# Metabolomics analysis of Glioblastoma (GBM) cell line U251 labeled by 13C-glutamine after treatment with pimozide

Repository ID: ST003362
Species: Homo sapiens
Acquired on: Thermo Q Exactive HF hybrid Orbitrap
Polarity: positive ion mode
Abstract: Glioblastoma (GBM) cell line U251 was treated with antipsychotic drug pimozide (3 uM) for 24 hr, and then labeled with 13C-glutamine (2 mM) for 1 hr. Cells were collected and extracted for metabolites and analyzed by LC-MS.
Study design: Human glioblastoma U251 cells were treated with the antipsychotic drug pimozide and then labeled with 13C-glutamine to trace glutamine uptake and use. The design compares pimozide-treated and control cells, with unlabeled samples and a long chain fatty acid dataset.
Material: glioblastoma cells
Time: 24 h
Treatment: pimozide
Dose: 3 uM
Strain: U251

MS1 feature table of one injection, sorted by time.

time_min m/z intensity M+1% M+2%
16.96 385.062 2.5e5 - -
16.96 155.106 2.4e5 - -
16.96 251.125 2.8e5 12 -
16.96 229.143 2.5e5 - -
16.96 272.185 2.2e5 - -
16.96 80.948 2.2e5 - -
16.99 74.096 2.7e5 - -
16.99 183.101 6.5e5 12 -
16.99 241.177 6.6e5 - -
16.99 263.125 3.7e5 14 -
16.99 145.122 2.7e5 - -
16.99 110.104 1.8e5 - -
17.00 127.111 4.0e5 - -
17.01 295.151 3.5e5 - -
17.01 308.206 1.7e5 - -
17.02 239.127 3.4e5 13 -
17.02 179.106 2.4e5 10 -
17.02 223.132 4.6e5 8 -
17.02 256.154 8.5e5 14 -
17.05 144.138 1.8e5 - -
17.05 158.154 4.3e5 10 -
17.08 209.117 2.9e5 - -
17.09 316.175 2.2e5 17 -
17.09 318.172 2.9e5 21 -
17.09 237.148 2.4e5 - -
17.11 286.164 2.0e5 - -
17.12 186.221 2.2e5 - -
17.12 311.182 3.0e5 19 -
17.13 156.138 7.8e5 - -
17.14 121.101 3.0e5 - -
17.14 173.132 1.8e5 - -
17.14 60.962 1.7e5 - -
17.14 227.163 3.8e5 - -
17.14 346.112 1.9e5 - -
17.14 181.158 4.7e5 10 -
17.14 245.175 4.1e5 - -
17.14 247.128 2.8e5 - -
17.14 95.085 2.7e5 - -
17.14 356.141 2.5e5 - -
17.14 302.243 2.4e5 - -
17.14 841.777 1.8e5 - -
17.14 60.961 1.7e5 - -
17.14 180.174 1.4e6 14 -
17.14 275.232 9.7e5 15 -
17.14 487.374 7.5e5 26 -
17.14 208.169 7.3e5 15 -
17.14 288.154 6.2e5 10 -
17.14 163.148 5.5e5 11 -
17.14 289.247 4.7e5 - -
17.14 209.153 3.3e5 - -
17.14 531.338 3.1e5 20 -
17.14 231.134 2.7e5 - -
17.14 124.112 2.7e5 - -
17.14 92.037 2.5e5 - -
17.14 63.707 2.0e5 - -
17.14 66.325 1.8e5 - -
17.14 138.128 2.4e5 - -
17.15 74.060 3.5e5 - -
17.15 84.081 2.9e5 - -
17.15 200.164 2.7e5 - -
17.15 61.028 4.3e5 - -
17.16 178.159 2.0e5 - -
17.16 841.860 1.7e5 - -
17.17 137.096 3.3e5 9 -
17.17 149.132 2.3e5 - -
17.17 235.130 3.9e5 13 -
17.17 177.127 2.6e5 - -
17.18 216.159 1.7e5 - -
17.18 318.190 2.5e5 - -
17.19 323.146 2.2e5 - -
17.19 334.186 3.0e5 - -
17.19 279.156 2.9e5 - -
17.20 274.201 2.0e5 - -
17.20 339.140 2.1e5 18 -
17.23 277.141 3.2e5 14 -
17.23 246.169 1.7e5 - -
17.25 260.185 4.2e5 14 -
17.26 271.202 7.6e5 17 -
17.26 254.174 5.9e5 13 -
17.26 276.157 2.0e5 16 -
17.27 200.164 3.9e5 13 -
17.29 299.184 1.7e5 - -
17.29 214.180 6.8e5 15 -
17.29 232.190 2.8e5 12 -
17.29 321.166 1.9e5 - -
17.30 236.162 4.1e5 11 -
17.30 334.185 2.4e5 - -
17.30 339.140 1.8e5 15 -
17.31 193.122 1.8e5 - -
17.32 228.159 5.4e5 13 -
17.33 248.147 2.4e5 - -
17.34 209.153 2.1e5 13 -
17.35 265.141 2.7e5 15 -
17.35 243.159 1.7e5 - -
17.39 280.175 5.4e5 - -
17.39 353.193 2.3e5 19 -
17.39 101.060 1.7e5 - -
17.42 191.164 1.1e6 10 -
17.42 223.132 2.9e5 - -
17.42 300.180 6.0e5 - -
17.43 239.164 4.4e5 14 -
17.45 158.154 4.6e5 11 -
17.45 327.141 5.9e5 - -
17.45 343.114 2.2e5 19 -
17.46 285.203 3.5e5 - -
17.46 297.169 2.0e5 17 -
17.47 217.079 1.9e5 16 -
17.49 462.235 4.5e5 33 -
17.49 172.169 2.6e5 12 -
17.49 267.158 1.8e5 17 -
17.51 187.126 7.5e5 13 4
17.51 322.185 5.7e5 - -
17.51 368.263 4.4e5 21 -
17.51 336.201 1.9e5 - -
17.51 286.164 1.7e5 - -
17.51 269.174 2.5e5 - -
17.51 341.156 1.7e5 - -
17.53 219.174 1.2e6 16 -
17.53 272.185 3.1e5 15 -
17.54 332.188 5.3e5 17 -
17.56 351.177 2.1e5 14 -
17.56 237.148 3.7e5 15 -
17.56 401.178 3.6e5 22 -
17.58 304.175 2.1e5 19 -
17.60 167.143 6.0e5 11 -
17.60 123.117 2.6e5 11 -
17.60 169.122 2.2e5 14 -
17.60 207.135 2.2e5 - -
17.60 185.153 7.0e5 12 -
17.60 258.206 5.5e5 16 -
17.60 240.195 2.7e5 14 -
17.60 280.188 2.3e5 17 -
17.60 239.127 1.0e6 14 -
17.60 163.075 6.4e5 12 -
17.61 235.180 6.0e5 16 -
17.61 218.154 1.9e5 - -
17.62 227.164 2.0e5 - -
17.64 199.180 2.6e5 - -
17.64 221.153 1.1e6 15 -
17.64 181.122 8.3e5 12 -
17.65 139.111 3.8e5 - -
17.65 203.143 2.3e5 17 -
17.65 121.101 7.6e5 10 -
17.65 246.169 2.0e5 - -
17.66 302.195 1.3e6 17 -
17.66 158.154 1.1e6 10 -
17.66 227.125 4.4e5 10 -
17.67 222.169 8.2e5 - -
17.67 87.044 8.1e5 5 -
17.68 272.184 2.4e5 - -
17.70 237.147 3.1e5 14 -
17.70 380.227 1.7e5 - -
17.71 285.169 2.5e5 - -
17.72 385.183 4.3e5 19 -
17.72 293.172 7.6e5 17 -
17.72 271.190 4.3e5 - -
17.72 288.216 3.9e5 18 -
17.72 255.159 3.6e5 8 -
17.72 277.140 1.7e5 16 -
17.72 235.190 1.7e5 - -
17.74 223.096 2.1e5 - -
17.74 149.023 4.2e5 9 -
17.75 251.127 5.4e5 17 -
17.75 223.169 4.4e5 15 -
17.75 311.146 2.4e5 17 -
17.76 163.111 2.3e5 12 -
17.80 343.294 1.8e5 22 -
17.80 276.180 1.7e5 - -
17.81 296.242 1.7e5 21 -
17.83 307.151 1.7e5 18 -
17.84 225.148 2.0e5 - -
17.85 255.195 2.3e5 - -
17.86 266.151 5.6e5 - -
17.86 211.169 2.5e5 12 -
17.86 193.158 2.4e5 - -
17.86 268.188 2.2e5 16 -
17.86 172.169 1.8e5 - -
17.86 340.268 3.1e5 20 -
17.90 109.101 4.7e5 9 -
17.91 274.201 7.9e5 16 -
17.93 272.185 3.2e5 18 -
17.93 158.154 6.7e5 - -
17.94 221.153 7.8e5 15 -
17.94 163.111 3.8e5 13 -
17.94 274.274 3.6e5 - -
17.94 279.093 3.1e5 23 -
17.95 309.209 2.1e5 12 -
17.96 297.181 5.4e5 17 -
17.96 260.167 1.9e5 15 -
17.99 204.138 3.7e5 - -
17.99 290.268 3.0e5 18 -
17.99 281.173 2.2e5 - -
17.99 240.195 1.9e5 17 -
18.00 249.112 2.4e5 13 -
18.00 295.189 2.0e5 - -
18.00 353.229 1.7e5 20 -
18.03 254.211 4.8e5 - -
18.04 223.063 1.9e5 18 -
18.04 272.221 1.4e6 17 -
18.04 294.203 4.2e5 18 -
